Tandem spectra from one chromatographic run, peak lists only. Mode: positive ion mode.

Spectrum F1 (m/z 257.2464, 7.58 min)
strong (>30%): 89.058 103.078 115.075 115.111 151.146 173.151 215.203 224.200 238.191 239.197

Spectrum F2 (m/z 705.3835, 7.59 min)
strong (>30%): 705.380
medium (5-30%): 585.433
weak (<5%): 95.049 177.111 184.075 185.078 209.091 222.077 239.087 243.118 283.115 363.211 384.311 405.300 421.299 586.440 587.448 602.427 603.443 604.451 605.435 625.484 647.455 672.464 702.438 702.931 703.438 703.519

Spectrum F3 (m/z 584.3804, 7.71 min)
strong (>30%): 584.381
medium (5-30%): 97.100 108.073 133.086 157.106 175.094 177.109 188.106 203.069 203.138 222.136 232.130 235.128 240.240 254.135 257.136 281.095 293.200 299.277 313.305 377.215 410.294 421.268 435.996 581.427 581.909 582.403 582.447

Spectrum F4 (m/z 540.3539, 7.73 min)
strong (>30%): 540.355
medium (5-30%): 133.086 177.110 538.382
weak (<5%): 89.061 90.062 91.077 113.132 155.103 166.089 188.102 221.135 285.246 300.286 309.188 313.310 357.331 375.194 377.211 397.247 417.235 419.217 421.233 457.301 525.291 529.369 529.858 537.882

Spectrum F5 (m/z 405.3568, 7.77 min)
strong (>30%): 133.086 195.123
medium (5-30%): 131.068 151.092 163.080 175.069 177.109 181.119 183.005 189.166 191.103 196.128 197.076 197.127 209.225 211.235 249.143 360.321 385.315 403.180 403.322
weak (<5%): 107.069 159.119 166.159

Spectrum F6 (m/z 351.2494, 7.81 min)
strong (>30%): 351.250
medium (5-30%): 349.272
weak (<5%): 135.112 179.141 277.175 333.174 335.290 335.324 348.252 349.119 349.158 349.196

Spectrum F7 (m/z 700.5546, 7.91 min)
strong (>30%): 700.556
medium (5-30%): 89.060 133.088 177.111 184.073 313.309 337.103 683.523
weak (<5%): 97.103 134.093 141.093 145.107 161.130 185.125 188.151 232.165 283.259 389.191 399.214 403.245 421.247 437.353 542.427 624.404 681.472 697.462 697.498 698.508

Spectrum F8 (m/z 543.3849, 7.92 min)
strong (>30%): 541.370 543.385
medium (5-30%): 177.082 181.156 187.155 189.165 205.149 207.102 215.177 247.164 271.238 281.095 285.174 293.184 312.332 329.149 343.302 389.248 399.361 403.300 421.358 423.315 484.347 522.391 540.380 540.531 541.303 541.540

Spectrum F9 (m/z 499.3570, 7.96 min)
strong (>30%): 497.356 499.360
medium (5-30%): 136.052 167.102 183.112 185.044 195.101 239.229 256.229 259.279 269.135 273.121 280.273 281.264 287.197 293.278 311.291 322.262 331.220 355.281 365.130 381.278 382.271 419.379 439.319 457.251 480.449 497.236

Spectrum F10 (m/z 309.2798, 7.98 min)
strong (>30%): 93.072 97.096 139.145 163.156 169.123 171.135 175.143 191.066 193.163 249.187 253.142 261.145 263.235 269.303 270.267 291.200 292.260 293.200
medium (5-30%): 291.893

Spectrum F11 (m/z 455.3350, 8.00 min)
strong (>30%): 455.336
medium (5-30%): 453.333
weak (<5%): 95.083 165.056 165.096 180.109 199.109 204.190 219.176 239.243 289.111 289.160 295.295 312.224 326.983 327.137 345.163 346.700 359.103 381.269 399.286 419.367 420.386 435.382 436.289 439.359 439.432 453.253

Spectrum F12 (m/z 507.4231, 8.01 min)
strong (>30%): 133.085 157.124 283.177 505.289 505.360 507.419
medium (5-30%): 89.057 97.068 117.090 129.089 175.112 177.109 182.104 207.098 213.165 221.139 235.126 256.265 267.263 269.289 284.181 313.298 328.247 369.217 407.327 463.398 467.182 491.365

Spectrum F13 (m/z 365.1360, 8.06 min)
strong (>30%): 365.139
medium (5-30%): 97.062 99.117 179.143 196.064 231.138 247.124 264.161 287.144 335.313 363.254 363.300
weak (<5%): 301.179

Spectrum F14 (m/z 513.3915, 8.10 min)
strong (>30%): 203.176 511.394 513.385
medium (5-30%): 109.104 117.089 123.073 129.051 133.087 163.147 166.091 167.105 177.117 189.161 204.178 211.155 249.194 251.181 264.125 267.166 293.049 310.186 321.260 341.298 385.361 453.327 454.371 510.183 511.349

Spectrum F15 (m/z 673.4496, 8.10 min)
strong (>30%): 673.448
medium (5-30%): 175.110 181.083 185.134 196.139 203.104 222.174 273.176 275.136 284.145 285.195 289.141 339.288 369.182 375.208 417.255 430.347 455.368 456.368 485.378 530.379 557.430 615.442 616.447 645.387 655.417 671.452 671.580

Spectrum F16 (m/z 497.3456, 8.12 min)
strong (>30%): 497.345
medium (5-30%): 495.354
weak (<5%): 98.985 115.079 127.072 127.154 128.958 141.093 175.104 177.107 189.128 189.159 193.125 209.117 227.114 231.206 242.215 254.249 295.193 327.204 380.289 455.282 457.341 479.364 480.432 481.250 494.347 495.275

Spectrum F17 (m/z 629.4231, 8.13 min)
strong (>30%): 629.424
medium (5-30%): 105.008 175.134 185.133 189.105 191.102 219.213 227.124 234.136 245.139 267.166 320.181 327.199 359.213 374.273 403.209 426.340 431.386 443.337 451.322 453.362 551.397 570.421 612.521 626.435 627.424 627.614 627.856

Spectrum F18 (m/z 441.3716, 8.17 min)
strong (>30%): 97.116 149.129 441.378
medium (5-30%): 97.064 101.074 109.062 167.060 175.140 177.162 179.118 185.081 191.181 197.128 198.120 212.250 227.164 251.161 283.103 287.223 339.311 355.132 369.291 387.356 407.331 422.437 424.366 439.208 439.401

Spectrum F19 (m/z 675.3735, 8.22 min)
strong (>30%): 675.372
medium (5-30%): 227.127 416.236 555.425 673.479
weak (<5%): 111.083 117.093 164.084 171.102 175.132 179.104 190.123 212.128 233.178 238.155 283.261 307.172 339.228 371.234 405.306 415.236 417.214 454.325 484.376 556.447 595.483 596.428 643.437

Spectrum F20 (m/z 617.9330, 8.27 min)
strong (>30%): 89.061 93.067 95.046 117.093 127.077 133.086 167.109 177.112 210.119 211.911 217.194 259.163 261.158 269.176 289.157 290.930 319.193 347.219 381.285 456.240 570.308 587.415 599.497 609.929 613.396 615.431 615.468
medium (5-30%): 245.942

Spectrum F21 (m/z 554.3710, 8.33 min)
strong (>30%): 554.371
medium (5-30%): 133.085 177.114 254.144 525.278 543.877 551.388 552.412
weak (<5%): 81.075 91.074 115.073 123.120 167.102 175.132 215.143 226.225 243.160 265.163 309.287 320.187 358.282 417.239 455.326 469.375 529.364 537.411 551.632 551.898

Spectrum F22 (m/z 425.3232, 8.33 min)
strong (>30%): 425.321
medium (5-30%): 135.124 149.128 151.075 175.108 179.181 189.150 207.181 218.196 231.212 269.193 271.234 326.232 329.284 339.311 405.228 407.355
weak (<5%): 163.147 173.097 177.088 217.190 251.095 269.223 330.289 377.312 405.343 423.214 423.328

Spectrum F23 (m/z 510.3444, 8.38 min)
strong (>30%): 254.249 510.346
medium (5-30%): 97.098 133.083 161.082 165.056 177.107 183.098 205.160 209.121 225.122 226.210 227.213 237.152 244.218 249.153 272.255 282.282 291.186 311.320 313.165 415.241 437.240 467.414 493.385 508.366 508.474 508.541

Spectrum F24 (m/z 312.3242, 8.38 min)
strong (>30%): 312.323
medium (5-30%): 81.073 102.093 107.084 149.129 165.084 175.140 209.091 219.130 230.112 293.061
weak (<5%): 293.200

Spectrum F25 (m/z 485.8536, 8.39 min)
strong (>30%): 89.053 111.108 117.090 135.105 163.034 175.130 177.114 193.125 195.138 199.100 211.133 212.138 219.204 233.116 254.290 260.063 317.137 351.203 352.202 377.212 467.363 477.345 481.258 481.301 483.289 483.355 483.378 483.419

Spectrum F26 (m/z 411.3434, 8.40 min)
strong (>30%): 411.343
weak (<5%): 111.084 151.114 159.115 161.057 161.134 166.080 167.108 183.116 193.077 237.159 241.060 244.217 283.268 288.274 301.142 349.079 349.200 365.305 393.336 409.179 409.336 409.388

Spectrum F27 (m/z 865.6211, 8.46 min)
strong (>30%): 865.618
medium (5-30%): 149.022 477.356 495.311
weak (<5%): 109.068 115.073 125.096 157.100 184.077 195.144 217.158 262.167 270.190 283.266 290.207 298.246 313.217 351.217 393.294 413.213 413.260 473.264 605.462 847.527 861.661 862.545 863.004 863.609

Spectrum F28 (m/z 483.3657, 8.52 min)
strong (>30%): 383.280 483.369
medium (5-30%): 110.031 341.270 342.266 421.374 451.344 465.356 481.354
weak (<5%): 153.053 178.093 179.104 198.078 205.197 237.104 239.156 252.202 269.127 323.179 325.210 339.246 353.220 384.283 385.282 425.339 452.336 463.379 466.373

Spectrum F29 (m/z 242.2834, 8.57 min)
strong (>30%): 242.280
medium (5-30%): 109.103 139.112

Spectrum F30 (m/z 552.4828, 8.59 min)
strong (>30%): 283.169 534.477 535.456 550.627 552.489
medium (5-30%): 113.128 119.081 133.080 213.189 222.150 267.115 280.286 281.270 282.292 283.278 293.177 296.261 297.323 340.178 349.307 447.396 477.465 507.380 515.414 536.458 537.498 549.438 549.479

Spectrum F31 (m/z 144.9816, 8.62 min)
strong (>30%): 121.967 144.983
medium (5-30%): 104.073 112.076

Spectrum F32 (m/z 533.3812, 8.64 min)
strong (>30%): 533.380
medium (5-30%): 132.098 531.373
weak (<5%): 99.077 99.120 143.105 150.142 163.073 163.111 179.072 203.058 235.196 251.122 263.236 265.144 275.172 279.158 280.261 281.268 282.277 285.271 301.291 331.225 335.196 379.143 399.315 512.392 516.477

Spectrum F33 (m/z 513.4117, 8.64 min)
strong (>30%): 228.159 493.379 511.410 513.417
medium (5-30%): 123.114 132.103 133.081 167.105 173.094 193.083 193.157 205.080 255.194 267.122 279.118 311.302 318.789 325.208 341.326 361.306 383.285 439.427 483.375 494.239 494.409 510.329 510.370 511.377

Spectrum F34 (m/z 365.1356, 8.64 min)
strong (>30%): 365.139
medium (5-30%): 99.080 121.100 149.022 171.113 225.114 262.217 279.180 289.150 319.180 326.336 327.247 363.167 363.301
weak (<5%): 209.070

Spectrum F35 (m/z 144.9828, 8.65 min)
strong (>30%): 121.964 144.981
medium (5-30%): 107.991 123.968

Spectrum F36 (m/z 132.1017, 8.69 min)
strong (>30%): 121.967 132.104
medium (5-30%): 86.101 93.957 122.969

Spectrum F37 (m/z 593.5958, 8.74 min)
strong (>30%): 309.322 310.311 593.603
medium (5-30%): 177.113 311.316 313.272 313.305 327.340 377.334 577.573 590.404 591.389 591.431 591.476
weak (<5%): 109.066 118.096 137.045 139.139 189.091 189.136 264.243 265.163 279.241 283.264 307.190 312.309 363.169 378.318

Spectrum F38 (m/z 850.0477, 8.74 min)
strong (>30%): 808.002 850.045
medium (5-30%): 147.102 173.119 175.115 227.199 245.935 265.140 359.948 387.211 399.211 451.952 507.448 523.973 543.953 563.958 575.509 581.332 583.982 635.981 675.988 684.631 696.985 805.532 808.986 809.030 847.539 847.603

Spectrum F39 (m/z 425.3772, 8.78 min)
strong (>30%): 175.127 408.365 425.384
medium (5-30%): 97.062 121.100 145.109 147.113 149.132 162.990 175.152 177.084 191.141 198.090 235.238 241.193 253.114 256.165 267.268 269.190 275.234 293.117 300.270 339.308 343.309 407.363 409.403 423.147 423.238

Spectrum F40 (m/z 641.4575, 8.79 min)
strong (>30%): 146.109 235.161 391.181 543.386 638.554 639.482 641.454
medium (5-30%): 109.106 118.085 123.079 144.107 228.163 237.041 237.107 255.232 256.271 263.234 281.237 343.167 355.180 359.182 363.267 389.236 411.363 442.300 481.394 638.454 639.396

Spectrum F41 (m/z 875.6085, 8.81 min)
strong (>30%): 875.612
medium (5-30%): 231.137 276.713 443.227 521.255 620.374 676.428 871.584 872.690 873.688
weak (<5%): 175.137 182.118 227.174 227.201 232.202 253.151 255.163 285.224 291.184 337.112 355.064 355.226 395.192 399.245 573.416 683.513 871.710 873.506

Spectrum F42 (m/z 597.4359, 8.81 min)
strong (>30%): 597.433
medium (5-30%): 117.090 173.157 174.155 264.271 291.217 310.313 311.311 312.320 317.167 594.605
weak (<5%): 81.028 99.045 107.088 125.096 173.123 178.167 189.148 199.116 217.193 245.086 265.176 277.185 295.081 327.338 411.366 580.578 595.475

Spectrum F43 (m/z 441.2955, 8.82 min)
strong (>30%): 244.226 441.292
medium (5-30%): 85.027 135.116 137.057 165.125 175.148 189.067 191.176 195.169 207.206 255.113 261.151 265.119 267.177 271.094 295.146 315.168 316.164 343.265 352.319 383.263 383.383 407.436 411.221 439.172 439.228 439.383

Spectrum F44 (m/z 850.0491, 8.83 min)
strong (>30%): 675.980 808.010 850.055
medium (5-30%): 183.104 195.106 223.165 230.922 262.179 298.924 320.932 328.972 346.247 355.120 367.256 451.960 452.949 521.403 527.223 543.972 563.966 575.425 599.433 809.006 810.004 832.630 846.592 847.569 847.610

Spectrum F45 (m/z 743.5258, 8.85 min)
strong (>30%): 743.527
medium (5-30%): 741.575
weak (<5%): 87.042 97.071 99.077 115.074 133.087 179.138 197.130 200.124 227.164 255.160 267.120 280.194 309.275 318.174 367.282 369.298 376.219 393.232 457.298 465.350 549.536 592.241 738.539 740.562 740.711 741.530

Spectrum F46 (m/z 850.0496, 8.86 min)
strong (>30%): 808.001
medium (5-30%): 101.067 149.138 184.075 293.140 327.979 371.301 391.939 436.947 453.948 471.958 512.378 543.957 675.980 676.989 696.006 770.506 807.916 809.002 846.586 847.558 847.618 850.051
weak (<5%): 154.070 222.087 223.068 411.938 518.403

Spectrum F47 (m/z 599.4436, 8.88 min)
strong (>30%): 115.112 173.153 499.357 599.445
medium (5-30%): 101.093 115.076 117.090 173.107 175.129 185.135 231.191 233.177 249.209 251.187 281.248 291.223 307.244 309.278 317.166 343.300 365.289 371.244 457.353 500.361 578.539 578.581 596.454 597.514

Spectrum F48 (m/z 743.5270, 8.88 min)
strong (>30%): 743.527
medium (5-30%): 87.042 117.090 175.135 203.131 741.590
weak (<5%): 163.113 184.067 228.200 233.179 249.150 261.162 275.190 282.284 287.197 288.150 299.254 355.085 387.236 395.325 399.242 429.238 484.279 543.335 543.361 739.569 741.485 741.542

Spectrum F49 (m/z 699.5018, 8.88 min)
strong (>30%): 699.500
medium (5-30%): 643.495 697.553
weak (<5%): 115.073 215.180 225.181 227.121 241.180 265.142 292.218 295.269 297.235 299.146 323.159 355.063 359.218 371.090 383.337 413.369 420.226 424.250 443.257 473.324 499.305 658.464 680.607 696.460 697.464

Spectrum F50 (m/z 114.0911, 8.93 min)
strong (>30%): 114.092
medium (5-30%): 113.057 114.054
weak (<5%): 114.352

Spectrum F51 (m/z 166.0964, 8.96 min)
strong (>30%): 166.099
medium (5-30%): 123.118

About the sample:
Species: Homo sapiens
Acquired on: maXis
Preparation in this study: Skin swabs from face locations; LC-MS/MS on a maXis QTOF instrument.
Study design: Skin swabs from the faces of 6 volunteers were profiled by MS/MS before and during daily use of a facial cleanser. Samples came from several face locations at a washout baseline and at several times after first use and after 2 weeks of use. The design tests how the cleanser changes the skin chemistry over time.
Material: facial skin swab
Time: day 1, 8 hours after first use
Treatment: Colgate facial cleanser
Dataset: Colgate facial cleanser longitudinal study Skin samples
